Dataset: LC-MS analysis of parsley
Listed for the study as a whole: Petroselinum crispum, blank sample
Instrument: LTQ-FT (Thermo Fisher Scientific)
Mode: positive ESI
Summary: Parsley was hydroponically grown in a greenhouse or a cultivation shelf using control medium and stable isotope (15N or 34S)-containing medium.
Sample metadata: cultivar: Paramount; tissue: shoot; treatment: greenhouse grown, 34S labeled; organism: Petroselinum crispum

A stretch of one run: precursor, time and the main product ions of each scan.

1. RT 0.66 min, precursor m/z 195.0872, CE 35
138.0813 999
177.0468 25

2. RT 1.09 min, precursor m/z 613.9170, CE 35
299.2844 726
550.8904 892
572.1870 695
581.3996 999
596.1353 374

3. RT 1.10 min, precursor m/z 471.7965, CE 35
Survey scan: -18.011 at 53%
384.0570 259
395.0343 178
407.1811 179
412.4621 381
426.0513 250
427.0317 258
430.1429 573
439.8667 286
441.7824 169
448.2560 999
452.7076 439
454.0576 260
454.9139 214
463.0489 606

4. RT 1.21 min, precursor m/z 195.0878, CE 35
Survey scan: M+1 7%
109.9914 30
137.9841 999
151.0699 42

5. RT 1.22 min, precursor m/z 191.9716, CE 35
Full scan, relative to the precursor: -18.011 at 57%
148.6893 42
150.0419 155
173.9132 999
175.8679 167

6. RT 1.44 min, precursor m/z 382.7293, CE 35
339.9809 999
352.9086 476

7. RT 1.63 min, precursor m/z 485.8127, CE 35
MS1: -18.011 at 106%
395.9885 999

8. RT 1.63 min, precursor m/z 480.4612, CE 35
359.0170 57
375.8580 512
377.0164 134
389.8929 999
390.7551 91
393.8624 112
405.7484 183
420.9105 962
421.9800 75
433.9953 137
434.7211 220
435.7309 149

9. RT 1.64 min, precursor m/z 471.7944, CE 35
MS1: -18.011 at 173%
233.0037 567
296.2224 189
309.2550 352
353.3779 205
355.6801 206
385.3042 316
395.2799 285
411.8725 301
412.9378 158
425.9669 254
427.2248 363
435.4755 999
442.6834 553
453.8910 472

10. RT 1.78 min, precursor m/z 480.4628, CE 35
348.2358 81
363.3245 80
375.8633 492
389.9997 912
390.9907 201
391.7962 97
420.8283 999
434.2281 215
435.6897 101
439.2141 176
453.3584 79
459.8962 106
462.5616 142
472.0293 163

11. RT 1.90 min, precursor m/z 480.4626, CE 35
318.8524 48
375.8816 387
377.0251 57
389.8392 999
391.0592 97
406.0453 40
420.9526 593
421.8311 89
434.8759 215
435.7945 129
436.7946 57
458.8773 36
462.0722 29
466.7561 40

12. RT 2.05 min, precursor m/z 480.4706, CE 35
480.8916 999

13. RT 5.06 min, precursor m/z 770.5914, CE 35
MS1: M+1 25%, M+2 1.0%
349.8757 254
356.9639 254
375.1461 999
565.0449 275
566.3414 369
573.6562 291
578.5814 401
591.3228 287
614.1556 221
628.4484 262
716.7014 267
724.4946 432
749.7526 347
752.8391 913

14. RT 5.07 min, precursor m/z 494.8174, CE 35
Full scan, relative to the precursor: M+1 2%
221.0590 238
243.0842 196
407.0891 232
435.3989 101
437.1121 183
448.4983 126
449.3448 108
450.1765 215
453.8058 999
465.0229 87
472.3651 218
476.3306 188
477.4048 303
482.9090 372

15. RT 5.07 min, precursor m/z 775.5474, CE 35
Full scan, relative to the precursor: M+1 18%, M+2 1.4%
585.1249 549
602.4815 239
656.6619 363
723.1528 280
726.2321 266
729.7763 396
734.2540 924
739.6677 895
742.9054 509
744.7957 359
752.3412 726
758.2438 301
759.7811 415
761.4781 999

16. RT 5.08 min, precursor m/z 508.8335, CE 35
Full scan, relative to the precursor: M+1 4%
264.9970 66
288.0969 53
313.0899 82
364.0404 53
378.1019 81
393.7234 82
405.8008 54
467.8027 65
481.8878 88
490.2186 67
491.1525 238
496.9762 999
498.3438 63
499.5939 79

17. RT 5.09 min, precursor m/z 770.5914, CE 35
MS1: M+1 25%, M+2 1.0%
314.3528 662
682.7254 999
729.6706 761
744.5488 900
756.7973 611

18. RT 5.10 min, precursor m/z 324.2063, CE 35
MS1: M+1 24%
212.1089 32
268.1703 999

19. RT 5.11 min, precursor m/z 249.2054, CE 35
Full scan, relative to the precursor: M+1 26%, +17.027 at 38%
101.0410 58
114.9028 337
117.0282 138
173.0987 999
175.0607 68
189.0666 36
193.1131 39
203.0706 184
207.2532 28
207.9355 50
221.0657 73
230.9652 238

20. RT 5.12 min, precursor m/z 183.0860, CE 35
128.9284 28
141.8776 999
146.9108 147
165.0206 230

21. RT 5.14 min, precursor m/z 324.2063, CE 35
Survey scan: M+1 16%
212.0708 36
268.1575 999

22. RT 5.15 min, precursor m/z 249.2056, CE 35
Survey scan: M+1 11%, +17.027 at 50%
100.9304 56
114.9009 337
116.9420 136
132.8412 21
172.9260 999
174.9512 104
190.9115 20
203.0877 199
207.1614 27
208.0705 29
221.0490 61
231.0351 241

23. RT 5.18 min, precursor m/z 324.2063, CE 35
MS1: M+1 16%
212.1239 33
268.1664 999

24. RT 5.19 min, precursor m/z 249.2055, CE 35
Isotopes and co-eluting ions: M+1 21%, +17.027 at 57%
100.9541 58
116.9414 113
173.0036 999
174.9730 85
189.0026 48
193.0238 25
203.0014 215
206.9345 25
207.9303 51
221.0510 62
230.9244 172

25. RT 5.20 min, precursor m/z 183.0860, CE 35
128.9938 22
141.9164 999
147.0265 142
164.9371 242

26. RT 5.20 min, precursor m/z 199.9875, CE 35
158.9098 999
182.0572 33

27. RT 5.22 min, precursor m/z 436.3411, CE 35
389.9113 39
391.0141 999
394.7367 31
413.1159 21
418.8521 40

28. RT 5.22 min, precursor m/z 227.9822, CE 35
181.9939 24
186.9326 999
193.2342 25
209.0957 34
210.1376 46
211.0287 23

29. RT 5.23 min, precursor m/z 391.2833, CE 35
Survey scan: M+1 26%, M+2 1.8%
148.8974 999
150.0806 453
166.9332 186
168.0522 37
246.2719 30
260.8304 85
278.9235 90
280.0373 229
322.9245 21
333.2094 33
350.8190 44
374.1282 61

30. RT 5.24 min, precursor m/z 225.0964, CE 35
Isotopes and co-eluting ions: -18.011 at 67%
100.1232 62
104.9390 176
111.0629 41
127.0672 37
146.9860 96
164.8812 80
167.0274 91
179.0276 144
183.9747 989
189.0853 166
197.0118 87
207.0476 999
208.1147 103
209.0453 93

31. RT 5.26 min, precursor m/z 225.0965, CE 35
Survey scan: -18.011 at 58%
105.0192 168
146.9237 105
150.8823 45
155.0361 45
164.9515 67
179.1305 234
183.0352 253
183.8768 965
189.0869 225
197.1564 155
201.9044 52
207.0119 999
208.1460 203
208.9905 111

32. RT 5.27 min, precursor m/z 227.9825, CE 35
186.9333 999
209.0119 36
210.0672 45
211.1611 25

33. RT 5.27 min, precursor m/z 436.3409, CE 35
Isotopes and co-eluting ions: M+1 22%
149.0684 47
260.0127 23
390.3445 137
391.0016 999
391.7897 20
395.2193 21

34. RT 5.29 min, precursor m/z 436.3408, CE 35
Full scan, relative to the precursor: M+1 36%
149.0802 22
278.9032 21
390.4353 126
391.1256 999
394.7755 21
418.0104 20

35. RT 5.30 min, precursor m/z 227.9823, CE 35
169.0122 22
186.8312 999
209.0146 55
210.0905 56

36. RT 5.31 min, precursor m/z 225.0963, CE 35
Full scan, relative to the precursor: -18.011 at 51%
105.0199 202
137.0076 43
147.0826 137
160.9901 82
163.1304 47
176.9861 43
178.9964 102
182.7865 66
183.9266 999
189.0672 205
204.1335 68
205.0196 45
207.0048 785
208.1356 197

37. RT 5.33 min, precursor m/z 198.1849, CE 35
68.9192 447
80.8983 414
82.9689 971
85.9930 205
92.9269 448
94.9151 543
96.9920 999
100.0424 325
107.0266 486
111.0063 362
114.0064 280
120.9881 449
128.0527 354
180.0412 243

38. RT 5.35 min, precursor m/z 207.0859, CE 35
88.9772 243
111.0737 28
118.9969 30
128.9379 115
133.0003 526
144.9898 273
146.9046 100
150.9819 999
161.0008 62
164.9624 31
165.9347 44
176.0708 32
179.0768 54
189.0105 672

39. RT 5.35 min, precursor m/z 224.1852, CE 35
177.9433 24
179.9663 25
182.8057 999
200.7893 51
206.0701 52
207.0683 480
208.0932 44

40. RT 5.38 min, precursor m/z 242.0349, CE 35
113.0699 69
114.8785 74
145.8581 72
154.1968 73
174.0462 58
181.9442 153
196.1686 109
201.0318 999
212.0693 53
214.2425 242
221.7882 53
224.1718 362
225.1605 164
230.7956 53

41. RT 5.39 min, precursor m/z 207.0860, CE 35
88.9572 231
111.0420 59
119.0532 23
129.0579 105
133.0249 571
145.0062 322
146.9983 108
151.0119 999
160.9160 73
163.0145 30
175.0952 30
176.1444 32
178.9788 62
188.9834 683

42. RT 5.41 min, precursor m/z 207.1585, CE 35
88.9354 214
111.0275 28
129.0107 93
133.0092 447
144.9998 345
146.9639 107
149.0867 21
150.9856 999
161.0408 51
165.0284 40
165.9679 25
175.9184 34
179.0672 60
188.9775 585

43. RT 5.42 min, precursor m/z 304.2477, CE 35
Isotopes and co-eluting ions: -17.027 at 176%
202.9367 44
218.7531 92
225.0670 46
229.0219 34
241.1858 30
246.2528 60
259.1558 70
262.8908 999
263.7880 167
276.0645 48
280.8044 230
281.8309 42
286.0157 322
286.7925 637

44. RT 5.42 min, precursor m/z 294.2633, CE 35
249.0422 999
252.9008 55
275.9528 63

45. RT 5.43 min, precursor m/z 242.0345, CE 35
94.8804 167
111.0908 85
122.9894 75
154.1741 162
163.9170 91
182.0266 255
196.0403 163
200.9369 999
212.0996 61
214.0032 147
218.8953 82
220.8841 84
224.2226 422
225.2516 83

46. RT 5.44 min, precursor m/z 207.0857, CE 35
88.9684 262
119.0522 52
128.9191 120
132.9537 570
137.0784 34
144.9888 373
146.9337 125
151.0227 999
160.9866 59
162.8928 47
165.0756 39
176.1117 45
179.0776 67
189.0483 640

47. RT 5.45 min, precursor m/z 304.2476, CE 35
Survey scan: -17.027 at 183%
168.9392 52
198.9944 43
244.8978 38
257.9042 106
258.9188 188
262.9111 999
263.9512 235
268.3115 32
280.7921 160
281.7794 103
283.7900 31
286.3584 209
286.9673 294
291.8082 38

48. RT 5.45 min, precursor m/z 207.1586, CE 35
68.9758 26
89.0124 210
111.0135 34
128.9530 117
133.0284 550
145.0419 287
147.0281 81
148.9996 37
151.0011 999
161.0888 65
165.0405 26
165.9624 41
179.0351 67
188.9690 703

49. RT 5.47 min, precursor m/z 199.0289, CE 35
69.0206 506
71.9285 265
80.9608 464
82.9675 941
92.9383 377
95.0310 477
97.0365 999
99.9817 393
106.9855 531
111.0483 517
113.8694 382
121.0390 514
158.0053 729
181.0865 429

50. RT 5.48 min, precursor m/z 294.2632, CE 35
249.1415 999
252.9050 95
276.0972 67
277.1208 31

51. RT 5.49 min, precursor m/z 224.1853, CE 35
163.9212 21
177.8459 38
182.8642 999
200.9286 57
206.9505 570
208.0220 67

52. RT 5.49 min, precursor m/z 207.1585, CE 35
88.9851 165
111.0374 38
119.0063 28
128.9442 115
132.9660 480
145.0212 293
146.9290 75
150.9601 999
160.9216 48
165.1303 31
176.0348 47
177.1242 29
179.0827 39
188.9523 629

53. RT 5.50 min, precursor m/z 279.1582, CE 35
95.0348 46
123.0638 34
149.0421 290
153.0448 35
167.0804 79
197.0373 29
201.1691 59
204.7973 999
219.2257 47
233.0750 109
237.0942 78
238.0468 67
251.1761 109
261.1173 353

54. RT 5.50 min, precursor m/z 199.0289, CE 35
68.9951 440
71.9228 221
81.0448 428
82.9279 995
92.9467 390
95.0162 342
97.0453 765
100.0275 215
106.9793 490
110.9996 511
114.0396 304
121.0586 578
157.9075 999
181.1726 529

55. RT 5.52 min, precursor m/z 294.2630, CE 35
249.0232 999
252.7537 90
275.9907 51
277.0248 20

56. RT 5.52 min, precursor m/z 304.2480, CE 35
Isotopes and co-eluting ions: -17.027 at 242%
177.1970 25
198.0366 28
203.0331 54
219.0499 30
245.2073 31
257.9947 103
258.9028 85
262.8207 999
263.8421 225
269.2458 25
277.1673 32
280.8931 82
287.1297 225
292.2585 32

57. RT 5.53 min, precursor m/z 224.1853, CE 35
164.1436 35
164.8955 26
177.9824 47
180.0135 28
182.8368 999
195.9383 37
200.8192 76
206.9846 783
208.1273 71

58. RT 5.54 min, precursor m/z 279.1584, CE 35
99.1205 37
123.0787 28
149.0457 278
161.1392 30
167.0347 142
201.2382 52
204.9143 999
222.9886 42
233.0955 53
234.9437 37
237.9459 96
243.1072 60
250.9911 59
261.0074 348

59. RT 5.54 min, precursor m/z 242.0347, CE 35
109.0292 110
154.1249 107
183.0094 94
194.0117 119
195.9256 327
196.9845 102
200.2258 576
201.0446 999
205.9978 101
213.1178 94
214.1649 192
223.0650 276
224.0987 455
229.9728 178

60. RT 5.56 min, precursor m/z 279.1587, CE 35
149.0067 396
166.9847 120
195.0508 50
201.0570 33
204.8058 999
221.2474 47
223.0122 50
233.0187 121
235.1106 84
236.2582 38
243.1076 50
250.9341 88
261.1196 267
270.0468 33
